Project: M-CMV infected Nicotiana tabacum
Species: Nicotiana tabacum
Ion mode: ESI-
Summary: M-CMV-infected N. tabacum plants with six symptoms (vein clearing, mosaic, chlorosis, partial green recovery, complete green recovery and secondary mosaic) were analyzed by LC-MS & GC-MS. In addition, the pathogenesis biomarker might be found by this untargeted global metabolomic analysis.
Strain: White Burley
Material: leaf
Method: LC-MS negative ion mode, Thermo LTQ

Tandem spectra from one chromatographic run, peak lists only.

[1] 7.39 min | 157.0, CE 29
     peak  Peak m/z       int
        1     157.0      1000
        2     112.9        45
        3     139.0        27
        4     110.9        15
        5     112.0        12
        6     137.8        10
        7     114.1         6
        8      97.0         6

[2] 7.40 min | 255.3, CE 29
     peak  Peak m/z       int
        1     255.4      1000
        2     237.1       413
        3     225.2       363
        4     211.0       296
        5     227.1       234
        6     238.4       180
        7     245.4       149
        8     209.3       148
        9     193.1       125
       10     239.2        93
       11     195.2        92
       12     242.0        81
       13     184.2        55
       14     144.1        52

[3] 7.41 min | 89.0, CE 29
     peak  Peak m/z       int
        1      88.7      1000
        2      87.7        42

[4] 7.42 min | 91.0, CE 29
     peak  Peak m/z       int
        1      90.8      1000
        2      89.0        19
        3      72.0         1
        4      61.1         1
        5      72.9         1

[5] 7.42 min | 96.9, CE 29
     peak  Peak m/z       int
        1      96.7      1000
        2      52.6        33
        3      73.9         1

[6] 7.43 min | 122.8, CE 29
     peak  Peak m/z       int
        1     122.8      1000
        2      77.7        99
        3     103.8        85
        4     104.8        70
        5      58.9        59
        6      93.1        15
        7      80.0         6

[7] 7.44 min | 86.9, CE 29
     peak  Peak m/z       int
        1      86.7      1000
        2      85.8        72

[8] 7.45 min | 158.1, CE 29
     peak  Peak m/z       int
        1     158.1      1000
        2     138.9        35
        3     112.9        27
        4     114.8        12
        5     113.8         6
        6     141.0         5
        7     140.0         5

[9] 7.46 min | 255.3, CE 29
     peak  Peak m/z       int
        1     255.3      1000
        2     237.1       420
        3     211.0       178
        4     245.7       150
        5     237.9       102
        6     228.6        95
        7     231.8        67
        8     234.3        66
        9     209.3        65
       10     197.3        64
       11     242.8        61
       12     214.9        47
       13     219.1        46
       14     247.1        43

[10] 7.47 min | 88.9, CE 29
     peak  Peak m/z       int
        1      88.8      1000
        2      74.9         1

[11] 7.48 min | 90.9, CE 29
     peak  Peak m/z       int
        1      90.9      1000
        2      88.7        18
        3      58.7        12

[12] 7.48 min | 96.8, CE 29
     peak  Peak m/z       int
        1      96.7      1000
        2      52.7        33

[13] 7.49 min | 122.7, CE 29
     peak  Peak m/z       int
        1     122.9      1000
        2     104.8        73
        3      78.0        62
        4     103.3        60
        5     101.9        46
        6      59.5        42
        7     103.9        21

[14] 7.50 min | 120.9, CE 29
     peak  Peak m/z       int
        1     120.8      1000
        2      92.9       122
        3     102.8        43
        4      91.9        34
        5     101.0        18
        6      60.7        17
        7      72.6        12
        8      77.0         9
        9      88.9         5
       10     103.9         4
       11      74.9         3
